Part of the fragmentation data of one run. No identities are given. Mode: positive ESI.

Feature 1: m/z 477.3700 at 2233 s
105.9732 18
149.0257 17
181.0819 29
184.9842 20
198.2207 18
255.1172 32
275.8082 19
305.3513 19
324.4036 25
352.6615 19
441.3345 100
457.9249 21

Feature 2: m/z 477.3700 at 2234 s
123.0138 3
154.9689 3
163.0248 3
243.1940 2
253.2614 3
269.0746 2
273.2049 2
286.2444 2
291.1465 2
305.0492 2
337.1310 2
341.3874 4
378.1369 2
389.2921 5
403.0734 5
415.3890 4
416.4392 3
417.3000 11
419.1741 11
431.4386 20
432.2784 100
433.1458 4
441.3807 23
447.3934 3
449.3823 2
459.3251 45
460.3168 12
461.0787 2

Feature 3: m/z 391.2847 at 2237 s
113.0718 33
148.9310 93
166.9315 17
233.1319 2
251.1248 1
261.0953 23
279.0677 100
279.9027 2
309.2296 1
328.2807 2
346.2190 1
355.3909 1
373.2600 8

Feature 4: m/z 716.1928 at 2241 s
184.0890 1
223.0857 1
355.0684 3
371.0410 6
415.0122 5
431.0456 3
489.1765 3
505.1129 18
563.1644 1
575.6384 2
579.2188 3
618.4108 1
637.0846 18
653.1294 100
654.1090 1
655.6100 1
671.1161 5
697.8746 2
698.5876 5
699.6156 2

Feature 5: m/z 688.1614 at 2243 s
355.0698 3
357.0068 3
370.9912 4
415.0817 2
430.1489 1
431.0851 5
432.1152 2
433.1021 3
489.1323 1
503.5447 1
505.0658 11
579.2316 2
637.1397 8
653.0906 100
653.7811 4
670.4587 5
671.1690 10

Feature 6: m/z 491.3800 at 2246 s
195.0572 10
309.2565 6
333.3576 6
341.1416 7
369.1269 6
371.2467 5
386.4174 9
392.4320 9
401.1410 16
402.1938 9
403.0753 81
404.0527 14
407.3283 8
415.3509 6
417.3230 7
427.2874 5
428.3753 10
431.3289 39
432.2324 10
433.4146 7
435.2938 24
445.8698 20
446.4986 14
455.3946 26
464.5051 5
473.4457 100
474.4184 11
483.0717 10

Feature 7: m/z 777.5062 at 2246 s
95.0854 3
125.0010 2
145.1012 2
155.0107 6
157.1016 2
159.1173 2
171.1172 2
183.1164 2
184.0734 37
185.0770 5
199.1470 2
213.1646 3
225.1618 2
228.2709 2
263.0819 2
267.2104 2
269.2271 6
283.2424 3
290.6816 2
293.2266 15
311.2374 26
313.2740 100
367.2638 3
385.2737 22
449.2664 2
647.5023 2
758.0999 2
777.5070 10

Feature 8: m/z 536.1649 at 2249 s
95.0859 3
109.1010 2
121.1014 2
135.1171 1
147.0658 5
149.0451 68
167.0556 14
207.0336 1
221.0846 13
223.0637 9
225.0431 8
239.0950 5
265.0222 1
281.0516 79
283.0310 3
285.0085 1
299.0622 100
324.9868 1
326.9662 10
341.0183 9
344.9767 34
355.0702 2
359.0290 12
399.0062 2
415.0374 19
424.2125 1

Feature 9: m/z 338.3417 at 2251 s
95.1339 3
121.0485 4
123.0534 4
135.1049 3
142.1170 4
153.0321 5
165.2042 3
177.1578 4
184.1548 4
212.1582 3
237.2028 4
240.2695 4
246.2177 3
247.2788 3
250.1175 4
254.2780 3
260.2340 3
265.3203 14
278.1526 6
280.1434 7
281.0202 4
282.3227 4
293.2071 35
296.3550 4
302.2260 6
303.2630 29
320.2884 23
321.2929 100

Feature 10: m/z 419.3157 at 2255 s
99.1174 2
113.0302 4
127.0697 47
141.1103 5
148.9397 20
261.0742 14
265.2142 2
275.0928 100
275.9349 2
279.1854 2
289.1617 12
293.1127 19
307.2208 2
330.9728 1
374.1504 1
401.3091 6
419.3193 2

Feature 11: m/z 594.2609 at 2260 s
184.0271 9
341.0445 8
357.0004 58
372.0970 4
387.0544 2
397.4144 3
398.8855 15
417.1212 3
429.0994 48
430.8725 5
445.0679 5
446.4906 20
447.2106 45
459.0996 31
487.1422 5
488.9897 100
489.7839 4
496.4696 3
513.4449 3
531.5218 7
534.3279 5
536.3547 5
548.5726 3
549.5579 11
558.4528 3
575.5015 3
576.4564 18
577.4270 13

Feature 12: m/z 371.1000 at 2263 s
116.9681 19
118.9838 2
159.0148 3
184.8563 1
192.8973 3
195.0359 100
252.9554 1
266.9987 3
268.9499 9
285.0097 20
299.0615 1
310.9971 9
329.0075 7
353.0443 3
355.0699 14

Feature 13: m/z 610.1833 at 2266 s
100.1120 2
138.9167 1
147.0657 3
149.0449 47
156.8826 1
160.0475 1
167.0554 10
207.0320 2
221.0843 55
225.0427 6
239.0948 23
266.9990 14
268.9781 4
281.0515 31
283.0302 2
283.2591 2
285.0097 100
299.0618 41
312.9989 1
326.9655 3
339.0417 3
341.0180 2
344.9763 15
355.0699 74
359.0302 2
400.9848 31
415.0375 5
418.9953 15

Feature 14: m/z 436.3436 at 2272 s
97.0641 6
98.9844 46
100.1123 100
105.1419 4
143.0122 4
149.0233 34
321.2066 5
408.9057 5

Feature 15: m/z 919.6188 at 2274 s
239.1931 18
294.9847 29
466.3308 28
517.2328 20
520.4882 17
528.5983 26
550.5228 17
555.6348 17
557.7838 17
582.3771 25
591.5319 52
635.2227 68
641.3810 17
657.5300 24
663.6526 20
687.7863 17
734.7424 40
757.5959 19
783.8958 35
832.4978 31
859.7855 65
861.6421 19
869.3612 17
876.2219 20
877.3787 21
889.8281 20
899.1699 32
901.6926 100

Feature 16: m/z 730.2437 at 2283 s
184.0707 26
206.9806 11
223.0657 17
281.0274 19
297.1795 18
314.9966 7
341.1154 5
355.1713 31
371.1012 77
389.2016 6
392.3433 6
429.0987 100
445.1670 98
463.3008 9
503.1227 7
505.1772 11
519.2570 9
545.5381 8
589.5476 13
651.2496 8
653.2313 20
665.2246 8
667.0682 96
670.4139 19
671.6090 6
685.4484 11
712.4481 31
713.6113 10

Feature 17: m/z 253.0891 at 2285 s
59.0910 39
99.0280 2
109.1332 2
111.1271 4
123.1009 6
137.0403 5
139.0615 5
151.1870 4
165.1677 4
169.0548 12
171.0585 2
175.1324 7
177.1513 12
181.0773 5
193.0930 24
194.1034 2
195.1043 64
196.1211 3
197.2404 16
207.2615 12
209.0225 4
210.2153 3
211.0220 85
211.9933 6
217.1907 27
225.2046 3
235.1970 100
235.8785 2

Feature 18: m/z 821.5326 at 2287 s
95.0860 4
97.1019 5
101.9424 3
107.0857 4
120.9660 6
135.1171 4
145.0995 5
176.8861 3
184.0732 42
185.0767 7
199.2437 3
225.1623 5
269.2272 9
285.0174 3
293.2266 14
311.2359 26
313.7614 3
327.2239 3
339.2900 100
340.2907 7
341.2953 5
367.2627 4
385.2735 38
386.1295 4
483.2483 6
626.9310 3
638.4824 9
649.5234 7

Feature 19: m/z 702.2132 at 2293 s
183.9931 78
184.9814 20
238.1218 19
308.3655 31
324.2321 21
337.2710 24
339.3302 26
355.0594 28
364.3672 58
371.1651 70
376.2856 21
445.1969 59
528.2772 24
541.3709 29
572.5405 23
585.0062 21
604.5315 24
607.6553 20
639.4318 31
642.4689 52
644.4161 24
651.7829 21
658.6414 33
660.0605 25
667.1423 90
683.8421 65
684.6699 79
685.5067 100

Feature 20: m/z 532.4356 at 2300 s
139.0631 5
225.0774 4
247.1443 5
251.0051 6
267.1533 7
318.1973 6
326.7527 4
339.2580 6
357.3206 6
367.2234 4
391.3325 4
397.2063 10
402.2397 6
418.3083 4
429.2516 4
431.2196 27
432.4091 7
433.2872 100
451.3149 4
458.4391 7
469.3321 20
472.4204 9
473.2601 12
474.4134 9
487.4088 97
502.3058 4
514.3378 54
515.3946 44

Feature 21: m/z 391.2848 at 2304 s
113.0913 32
148.9469 99
166.9665 22
233.1595 2
247.1360 1
260.9736 23
279.0943 100
328.1964 1
331.1538 1
333.1651 1
373.2448 7
374.2829 2

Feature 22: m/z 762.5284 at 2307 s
184.0419 16
185.0598 1
283.0381 2
339.3763 1
364.2358 1
399.2336 4
429.1486 1
475.3612 1
476.3744 2
503.5016 1
507.2305 2
577.5592 100
578.6189 1
621.5559 6
623.3939 1
664.5968 2
717.6160 1
726.8845 3
727.7098 1
744.5016 11
745.4125 2

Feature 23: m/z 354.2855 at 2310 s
103.0178 100
163.1157 2
175.0679 72
266.9864 7
309.1635 5
336.2620 9
337.2188 38

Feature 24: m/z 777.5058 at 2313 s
95.0856 3
97.1012 2
109.1013 2
123.1172 2
129.0550 2
155.0101 6
169.1002 2
171.1168 2
184.0733 78
185.0769 8
198.9740 4
199.1481 2
213.1633 3
223.1487 2
227.1785 3
257.2481 2
267.2133 2
269.2269 6
283.2419 3
293.2263 15
311.2372 26
313.2738 100
367.2644 4
385.2742 19
465.2381 2
539.2747 1
623.5195 2
777.5077 8

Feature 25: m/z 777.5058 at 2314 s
184.0398 1
269.2514 1
293.1639 6
311.1827 8
313.1954 27
314.1569 1
367.2404 2
385.2619 19
386.4229 1
449.2406 5
465.2820 4
503.2921 2
592.6149 6
623.5457 3
636.4927 1
714.4634 1
718.2411 1
759.5237 100
760.3562 4

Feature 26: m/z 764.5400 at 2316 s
184.0593 2
185.0547 2
267.1993 2
339.3488 6
401.4678 2
404.2949 2
435.3196 3
437.3394 2
491.2472 2
546.4813 2
547.5540 27
577.6975 1
578.7025 3
579.6003 47
580.6481 1
603.8409 2
621.6490 1
623.5676 100
641.7708 2
683.5950 2
688.6310 4
701.8330 2
704.5182 2
719.7688 3
721.6034 2
729.1030 2
746.6500 13
747.5895 3

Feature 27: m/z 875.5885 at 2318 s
219.1987 8
356.8752 6
362.2135 8
437.4150 10
461.2898 6
545.3037 11
595.2940 6
615.9515 8
650.6939 8
690.6788 100
691.4048 9
770.7544 13
774.5485 12
787.4521 13
788.6670 23
789.6188 19
790.5372 22
792.1189 7
801.5887 9
815.5173 16
817.6830 40
830.6830 8
843.5389 9
844.4362 8
845.5211 8
857.6235 43
858.3085 9
858.9202 15

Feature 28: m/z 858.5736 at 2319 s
90.1109 4
98.0940 4
120.9660 20
184.0735 28
207.9981 100
340.2759 4
364.1130 4
372.7263 4
487.2147 6
531.8728 5
604.4481 4
651.5338 21
673.5189 39
760.0429 4
771.4882 48
793.9225 5
852.4163 4

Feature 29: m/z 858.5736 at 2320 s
184.1004 2
207.9672 5
322.3017 1
386.3414 2
399.4636 1
548.5520 2
574.2897 3
598.5778 2
651.7141 13
671.5560 3
672.7814 11
673.5670 100
674.6115 3
736.3068 1
739.3942 2
760.6951 4
765.2296 1
770.8102 2
771.5358 49
772.4916 3
784.4650 2
798.8225 5
799.6644 4
810.2994 2
813.0861 1
813.7394 2
840.6140 9
841.6453 2

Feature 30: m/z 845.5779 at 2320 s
100.1123 6
120.9665 21
184.0733 63
195.0026 7
217.1582 15
219.1742 100
222.0138 7
260.1639 9
313.0299 5
337.2731 10
339.2899 12
341.2951 7
346.1761 16
387.2861 5
389.3065 7
426.2705 7
457.2296 9
459.2476 13
460.2529 17
461.2531 7
487.2236 5
488.2264 9
489.2307 6
505.2304 19
506.2366 62
507.2375 41
509.2646 7
662.4761 14

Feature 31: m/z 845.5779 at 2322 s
184.0216 2
203.1747 3
217.0727 12
219.1084 31
346.1078 17
411.3811 2
457.1974 6
459.3360 4
460.3299 5
461.4089 2
505.2132 11
506.2267 18
507.2471 21
509.3499 11
564.3029 100
565.5231 2
576.3314 8
577.2201 2
632.2463 65
659.6983 2
660.6993 18
687.7245 2
688.4529 9
782.6162 10
785.5375 3
786.6073 5
800.6427 2
827.6719 16

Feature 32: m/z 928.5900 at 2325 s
286.9442 22
288.0000 5
623.5734 100
624.5099 2
664.6015 3
672.3667 1
883.5171 4
910.6860 3

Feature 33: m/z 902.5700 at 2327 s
287.0197 8
337.1503 6
455.2254 9
456.3479 11
493.2707 5
527.5714 6
564.2604 5
603.6804 23
605.8420 5
618.3210 4
674.5355 5
695.6029 4
717.6523 20
734.5472 5
739.4602 6
740.5826 9
741.5585 5
761.7667 6
772.5698 6
791.4980 8
804.7875 7
809.7646 4
815.4645 20
817.6266 100
839.7189 14
844.6339 19
884.6277 33
885.6376 10

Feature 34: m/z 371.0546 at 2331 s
101.0850 1
111.0330 1
129.0789 7
147.0851 9
161.1267 1
195.0212 24
203.1152 2
237.1207 2
241.1355 8
253.0785 2
259.2042 23
268.9562 4
287.0527 2
294.9600 12
311.0537 11
313.0990 2
325.2470 4
326.2322 2
328.3522 2
329.0263 100
329.7875 4
353.1044 22
354.1480 3
355.0716 35
355.9508 1

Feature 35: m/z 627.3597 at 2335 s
161.0738 4
194.9888 30
201.1292 2
203.1208 3
215.2659 2
269.2369 6
305.2031 2
314.2770 2
339.2496 2
341.3095 100
343.0789 4
371.3786 3
381.3259 3
383.3490 2
395.3687 3
442.4001 2
452.4884 2
455.4509 2
546.2783 4
564.3172 8
567.5579 3
569.5206 6
582.4670 6
584.9927 2
593.5393 2
608.8940 4
609.5945 9
610.4866 5

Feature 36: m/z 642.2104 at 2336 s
90.8727 2
100.8869 2
133.8983 2
149.0448 8
207.9589 1
210.2590 1
221.0852 5
223.0636 12
225.0439 4
237.0794 41
239.0963 2
266.9976 4
281.0512 15
285.0099 26
297.0793 2
299.0623 21
314.0482 2
341.0185 11
355.0702 100
359.0294 21
371.1025 5
429.0909 4
474.0182 2
562.3434 1

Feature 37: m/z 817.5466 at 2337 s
116.9269 7
126.8361 6
163.1108 8
166.9135 7
184.0732 100
190.2071 8
195.0026 19
219.1732 12
251.1089 6
253.8264 6
269.0691 8
312.7820 7
313.2749 15
363.4004 7
433.2301 20
461.2030 26
463.2205 24
479.2130 22
481.2312 21
505.2261 16
526.9440 9
592.3011 7
600.5076 43
632.5601 10
645.4802 8
682.3566 7

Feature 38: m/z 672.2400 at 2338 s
206.9785 3
208.0474 1
222.9934 8
224.0190 3
224.9836 4
297.1207 1
299.0341 1
355.0600 24
356.0475 21
357.0297 46
371.0701 25
372.0525 14
373.0684 45
429.0822 1
431.0716 4
445.1895 9
446.0786 9
447.0997 31
573.5479 2
577.9183 2
579.0831 9
593.5248 3
595.0134 100
595.8370 1
609.1273 20
653.5189 2
654.5610 3
655.4485 2

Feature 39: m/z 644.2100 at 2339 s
94.1242 4
149.0454 8
181.2124 5
223.0643 16
224.0650 8
225.0428 5
237.0793 57
238.0800 13
239.0756 18
281.0519 16
282.0520 6
283.0498 14
285.0097 32
286.0106 14
287.0071 18
299.0610 18
300.0620 7
301.0589 17
341.0178 8
343.0180 13
355.0706 62
356.0707 39
357.0676 100
359.0308 7
360.0295 6
361.0262 21
431.0868 8
537.7573 5

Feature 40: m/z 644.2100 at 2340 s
206.9880 2
209.0497 1
223.0018 8
224.0534 3
225.0220 5
355.0411 12
356.0499 9
357.0442 21
371.0838 17
372.0747 12
373.0948 29
431.1612 2
445.1375 6
446.1515 6
447.1428 20
579.0760 6
593.4384 1
595.0837 100
596.1292 1
609.1376 17

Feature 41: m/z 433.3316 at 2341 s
85.1157 30
99.0829 13
127.0260 55
141.0580 63
148.9107 8
167.0079 1
275.0665 90
289.0550 100
289.9524 2
293.1253 21
303.2188 1
307.1465 18
321.0082 3
322.9761 1

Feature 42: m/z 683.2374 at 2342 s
311.2836 24
399.2153 15
461.1867 11
498.4759 27
499.3868 10
553.4515 23
556.4489 9
571.4374 8
578.6665 19
582.2219 11
589.5208 10
602.5578 10
607.4701 17
619.6100 14
620.6577 15
622.7036 9
623.5219 17
624.4865 33
625.5869 20
628.9908 10
637.5121 14
638.3345 100
639.1929 8
647.5637 12
648.4636 16
653.1943 9
664.5531 20
665.5363 59

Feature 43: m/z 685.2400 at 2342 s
155.0223 7
237.2154 4
275.2465 3
295.1988 3
313.2710 6
340.9902 7
342.0057 8
355.0164 15
356.0033 10
375.2797 8
391.3931 3
393.2632 11
429.1320 46
430.0803 100
445.2191 6
446.0725 3
449.2555 13
506.1833 7
520.0877 4
548.2279 3
549.5823 18
580.0723 4
627.4541 3
631.0657 3
652.0440 3
666.5726 4
667.4719 12
668.3536 3

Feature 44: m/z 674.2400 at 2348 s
206.9686 4
208.9286 4
223.0606 8
224.0117 7
224.9917 5
355.0505 10
356.0844 13
357.1017 50
358.0467 21
359.0911 24
371.2209 10
372.1458 10
373.0991 31
374.1550 22
375.0541 26
431.1465 3
433.1754 4
446.2413 4
447.1662 15
448.2169 9
449.1105 22
581.2054 7
596.1623 20
597.1183 100
611.1957 25
655.9174 6
656.7235 3
657.5215 5

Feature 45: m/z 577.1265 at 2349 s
221.0535 100
221.8956 10
237.2736 15
239.2083 18
263.2594 10
265.3100 21
267.1481 13
281.1002 62
294.9937 8
355.1597 95
371.1747 8
415.1259 67
445.2689 22
489.2845 42
501.4533 12
502.5229 8
503.3882 20
514.4898 9
517.3955 21
518.5984 13
519.4584 18
521.0619 9
531.4370 7
532.5157 9
558.6160 21
559.4643 87
560.5167 23
569.4103 7

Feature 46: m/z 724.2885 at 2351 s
184.0279 16
359.3380 13
361.2985 53
364.3107 100
365.3090 41
366.3326 20
390.3642 21
490.8746 15
503.0927 16
539.4760 55
561.5154 20
574.4183 13
583.5564 27
593.2021 36
619.5723 20
625.6038 16
626.6252 38
628.3116 14
660.5801 17
661.5417 70
665.6492 24
666.8903 13
679.5360 14
680.6302 19
688.5835 15
694.4143 12
706.6208 95
707.5782 21

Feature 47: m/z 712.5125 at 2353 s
154.9175 23
183.9937 15
210.9743 18
281.2237 17
284.2470 17
301.2731 44
302.2554 27
303.3038 16
309.1403 18
319.2847 19
361.4340 26
375.1399 25
376.2971 49
393.2438 20
394.1752 26
449.1729 37
457.2476 19
502.5872 30
576.5480 100
607.4751 22
614.7158 38
621.9776 21
638.5293 20
649.4202 28
665.5409 14
667.5476 20
694.3900 80
695.2345 14

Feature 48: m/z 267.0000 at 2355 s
123.0212 15
133.1062 5
137.1333 4
139.0574 3
153.0860 7
154.9150 8
157.1786 3
163.1079 4
169.0261 17
179.0872 3
181.0432 3
183.1721 3
187.1354 2
191.2155 3
193.1291 6
195.1708 2
197.1457 7
207.1764 10
209.1172 9
209.9223 2
211.0985 32
221.1761 14
225.1317 8
231.1815 27
239.2284 8
248.0946 9
249.1244 100
249.9356 6

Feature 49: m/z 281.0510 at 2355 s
99.0822 4
105.1276 4
113.0687 3
121.1191 3
123.0545 3
137.1277 5
149.1844 2
153.1194 3
163.1214 3
164.1817 1
167.2148 2
179.1961 4
181.1032 2
197.2106 3
203.1940 3
207.1532 6
211.1720 2
214.0345 2
219.2286 3
221.1479 15
222.0806 3
223.1682 8
235.2510 8
239.2184 6
245.2197 32
247.2256 1
253.1602 7
263.2432 100

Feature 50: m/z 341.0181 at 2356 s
81.0915 7
109.1385 9
111.1361 7
122.0860 6
137.1062 7
151.0861 8
165.0245 9
209.1131 9
239.2542 6
248.2658 14
251.1316 13
253.0473 8
266.2570 36
267.1233 19
281.2692 34
282.1199 6
284.2564 7
285.2458 14
294.2208 6
295.3128 10
296.2512 13
299.2769 13
305.2703 16
322.3038 27
323.1815 53
324.1333 7
324.9686 100
325.9868 47

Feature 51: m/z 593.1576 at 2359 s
163.0641 4
195.0221 10
267.0628 7
309.2334 6
355.1451 100
356.1373 4
371.0841 7
459.3279 5
461.2481 5
463.3150 6
489.4742 4
503.2254 6
515.4109 7
516.1125 4
517.3812 6
521.2410 4
530.4542 5
533.3242 10
535.4229 19
537.8091 4
545.3660 4
547.3176 10
548.7978 7
574.6548 23
575.5189 37
576.5447 14
577.2361 14
584.9927 15

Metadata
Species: Mus musculus
Instrument: LTQ Orbitrap Velos
Time: 7 days
Material: lung
Method: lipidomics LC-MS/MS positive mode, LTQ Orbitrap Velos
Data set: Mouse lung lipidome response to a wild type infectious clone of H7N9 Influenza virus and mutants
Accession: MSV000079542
